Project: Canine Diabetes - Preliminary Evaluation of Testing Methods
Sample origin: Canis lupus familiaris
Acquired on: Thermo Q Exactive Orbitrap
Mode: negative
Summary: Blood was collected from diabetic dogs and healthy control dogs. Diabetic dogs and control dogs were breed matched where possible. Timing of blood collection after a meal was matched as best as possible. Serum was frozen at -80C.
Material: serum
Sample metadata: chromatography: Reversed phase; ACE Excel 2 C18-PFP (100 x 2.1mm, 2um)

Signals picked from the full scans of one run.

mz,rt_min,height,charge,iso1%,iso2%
317.0391,0.86,3.4e5,-,-,-
271.0513,0.86,3.4e5,-,-,-
312.9426,0.86,2.8e5,1,10,-
181.0717,0.86,2.5e5,-,-,-
271.0087,0.86,2.0e5,-,-,-
143.0461,0.86,1.5e5,-,-,-
166.9245,0.86,1.3e5,-,-,-
208.9169,0.86,9.6e4,-,-,-
245.0057,0.86,9.4e4,-,-,-
334.9566,0.86,8.2e4,-,-,-
258.9238,0.86,6.6e4,-,-,-
326.9637,0.86,6.4e4,-,-,-
158.8468,0.86,6.2e4,-,-,-
424.9193,0.86,6.2e4,-,-,-
231.9551,0.86,5.0e4,-,-,-
210.9140,0.86,4.5e4,-,-,-
138.0311,0.86,4.4e4,-,-,-
216.9093,0.86,3.9e4,-,-,-
289.0696,0.86,3.0e4,-,-,-
401.0933,0.88,2.3e5,-,-,-
357.1038,0.88,1.9e5,-,-,-
194.9969,0.88,1.7e5,-,-,-
130.0146,0.88,1.4e5,-,-,-
287.0517,0.88,1.2e5,-,-,-
159.0775,0.88,1.1e5,-,-,-
270.0575,0.88,1.0e5,-,-,-
148.9547,0.88,9.1e4,-,-,-
279.0832,0.88,8.2e4,-,-,-
311.0982,0.88,7.6e4,-,-,-
210.0441,0.88,7.3e4,-,-,-
299.0258,0.88,3.7e4,-,-,-
247.0270,0.88,3.6e4,-,-,-
320.9151,0.88,3.2e4,-,-,-
268.9527,0.88,2.8e4,-,-,-
276.0661,0.89,3.0e5,1,14,-
216.9923,0.89,1.6e5,-,-,-
133.9917,0.89,1.1e5,-,-,-
177.0040,0.89,8.6e4,-,-,-
110.0246,0.89,6.4e4,-,-,-
367.1063,0.89,5.8e4,-,-,-
146.0097,0.89,5.7e4,-,-,-
291.0332,0.89,4.8e4,-,-,-
242.0395,0.90,3.1e5,-,-,-
168.0359,0.90,2.8e5,-,-,-
133.0811,0.90,2.2e5,-,-,-
260.0199,0.90,2.0e5,-,-,-
310.0528,0.90,1.7e5,-,-,-
190.0179,0.90,1.7e5,-,-,-
150.0230,0.90,1.4e5,-,-,-
186.9554,0.90,1.2e5,-,-,-
134.0282,0.90,9.9e4,-,-,-
310.1259,0.90,9.6e4,-,-,-
149.0026,0.90,8.9e4,-,-,-
267.0721,0.90,7.3e4,-,-,-
91.0587,0.90,7.0e4,-,-,-
154.0623,0.90,6.8e4,-,-,-
259.0571,0.90,6.1e4,-,-,-
174.0521,0.90,5.9e4,-,-,-
276.0416,0.90,3.9e4,-,-,-
230.9759,0.90,3.1e4,-,-,-
243.0275,0.92,1.6e5,-,-,-
220.0826,0.92,1.2e5,-,-,-
380.0833,0.92,1.1e5,-,-,-
253.0570,0.92,7.9e4,-,-,-
364.0994,0.92,6.0e4,-,-,-
283.0671,0.92,6.0e4,-,-,-
246.9706,0.92,4.1e4,-,-,-
136.9098,0.92,3.0e4,-,-,-
112.0516,0.93,1.9e5,-,-,-
290.0882,0.93,1.3e5,-,-,-
145.0983,0.93,1.2e5,-,-,-
278.0994,0.93,9.3e4,-,-,-
130.9985,0.93,8.6e4,-,-,-
256.0916,0.93,7.3e4,-,-,-
300.0815,0.93,7.0e4,-,-,-
224.0804,0.93,6.5e4,-,-,-
285.0136,0.93,6.2e4,-,-,-
88.8993,0.93,5.8e4,-,-,-
138.0560,0.93,5.4e4,-,-,-
162.0409,0.93,4.8e4,-,-,-
214.9806,0.93,4.4e4,-,-,-
170.9913,0.93,4.2e4,-,-,-
160.0250,0.93,3.4e4,-,-,-
178.0436,0.93,3.0e4,-,-,-
182.0457,0.94,2.0e5,-,-,-
295.0305,0.94,9.5e4,-,-,-
182.0571,0.94,7.3e4,-,-,-
305.0124,0.94,7.3e4,-,-,-
104.0352,0.94,5.3e4,-,-,-
179.0199,0.94,3.3e4,-,-,-
174.0772,0.94,3.3e4,-,-,-
240.0182,0.94,2.9e4,-,-,-
142.9986,0.95,4.5e5,-,-,-
258.0645,0.95,4.4e5,-,-,-
263.0043,0.95,3.0e5,-,-,-
219.0145,0.95,2.7e5,-,-,-
264.1086,0.95,2.2e5,-,-,-
111.0087,0.95,2.1e5,-,-,-
348.0591,0.95,1.9e5,-,-,-
175.0247,0.95,1.8e5,-,-,-
274.0908,0.95,1.7e5,-,-,-
368.0834,0.95,1.6e5,-,-,-
237.0251,0.95,1.0e5,-,-,-
468.0306,0.95,9.0e4,-,-,-
368.1187,0.95,8.3e4,-,-,-
452.0663,0.95,7.9e4,-,-,-
318.0804,0.95,7.8e4,-,-,-
264.0616,0.95,7.1e4,-,-,-
292.0308,0.95,5.4e4,-,-,-
336.0612,0.95,5.2e4,-,-,-
334.1138,0.95,4.4e4,-,-,-
278.0872,0.95,4.2e4,-,-,-
370.0431,0.95,3.0e4,-,-,-
286.0703,0.95,2.9e4,-,-,-
280.1399,0.97,3.5e5,-,-,-
362.0705,0.97,2.0e5,-,-,-
241.0805,0.97,1.9e5,-,-,-
247.0629,0.97,1.6e5,-,-,-
151.0071,0.97,1.2e5,-,-,-
306.0276,0.97,7.2e4,-,-,-
277.9951,0.97,7.0e4,-,-,-
261.0592,0.97,6.1e4,-,-,-
125.0356,0.97,5.7e4,-,-,-
289.0311,0.97,5.1e4,-,-,-
245.0415,0.97,4.8e4,-,-,-
79.9566,0.97,4.8e4,-,-,-
299.0982,0.97,4.3e4,-,-,-
102.0194,0.98,3.3e5,-,-,-
307.0534,0.98,2.0e5,-,-,-
231.0121,0.98,1.7e5,-,-,-
278.0629,0.98,1.0e5,-,-,-
285.0701,0.98,7.0e4,-,-,-
231.0515,0.98,5.7e4,-,-,-
303.0510,0.98,3.9e4,-,-,-
217.0828,0.98,3.6e4,-,-,-
196.0285,0.99,3.1e5,-,-,-
187.0224,0.99,2.9e5,-,-,-
280.1036,0.99,2.2e5,-,-,-
124.0074,0.99,2.0e5,-,-,-
176.9936,0.99,1.3e5,-,-,-
84.9903,0.99,1.3e5,-,-,-
188.0675,0.99,1.2e5,-,-,-
370.0991,0.99,9.1e4,-,-,-
145.0617,0.99,8.5e4,-,-,-
253.0345,0.99,7.9e4,-,-,-
248.9928,0.99,7.3e4,-,-,-
155.0020,0.99,7.3e4,-,-,-
214.0698,0.99,4.9e4,-,-,-
281.0504,0.99,4.3e4,-,-,-
334.9563,0.99,4.2e4,-,-,-
238.9840,0.99,3.4e4,-,-,-
283.1034,0.99,3.2e4,-,-,-
112.0404,0.99,3.0e4,-,-,-
178.9907,0.99,3.0e4,-,-,-
276.0396,0.99,2.9e4,-,-,-
290.9669,0.99,2.8e4,-,-,-
158.0206,1.01,2.3e5,-,-,-
115.0149,1.01,2.0e5,-,-,-
183.8482,1.01,1.3e5,-,-,-
185.8453,1.01,8.5e4,-,-,-
217.0158,1.01,8.1e4,-,-,-
180.8793,1.01,7.8e4,-,-,-
318.9919,1.01,7.7e4,-,-,-
157.0619,1.01,6.8e4,-,-,-
183.0047,1.01,6.5e4,-,-,-
139.0149,1.01,5.6e4,-,-,-
231.9781,1.01,5.5e4,-,-,-
381.1260,1.01,5.3e4,-,-,-
220.8140,1.01,4.4e4,-,-,-
268.9527,1.01,4.3e4,-,-,-
218.9587,1.01,3.7e4,-,-,-
256.9907,1.02,3.8e5,-,-,-
190.0720,1.02,3.6e5,-,-,-
118.0509,1.02,3.5e5,-,-,-
201.0264,1.02,2.8e5,-,-,-
291.0217,1.02,1.9e5,-,-,-
88.9660,1.02,1.8e5,-,-,-
135.9709,1.02,1.2e5,-,-,-
180.8996,1.02,6.8e4,-,-,-
240.9106,1.02,4.9e4,-,-,-
112.9372,1.02,4.1e4,-,-,-
258.9859,1.02,3.5e4,-,-,-
285.0337,1.02,3.5e4,-,-,-
231.9415,1.02,3.3e4,-,-,-
280.0672,1.02,3.2e4,-,-,-
394.0736,1.02,3.2e4,-,-,-
312.8953,1.02,3.2e4,-,-,-
154.9742,1.02,2.9e4,-,-,-
236.9322,1.02,2.9e4,-,-,-
253.0566,1.04,7.9e4,-,-,-
243.0276,1.04,7.5e4,-,-,-
199.0110,1.04,5.0e4,-,-,-
241.0443,1.04,5.0e4,-,-,-
178.9776,1.04,5.0e4,-,-,-
152.9586,1.04,3.3e4,-,-,-
171.0411,1.04,3.1e4,-,-,-
304.9140,1.04,3.0e4,-,-,-
126.0197,1.05,3.9e5,1,5,-
197.8079,1.05,2.3e5,-,-,-
190.9284,1.05,2.2e5,-,-,-
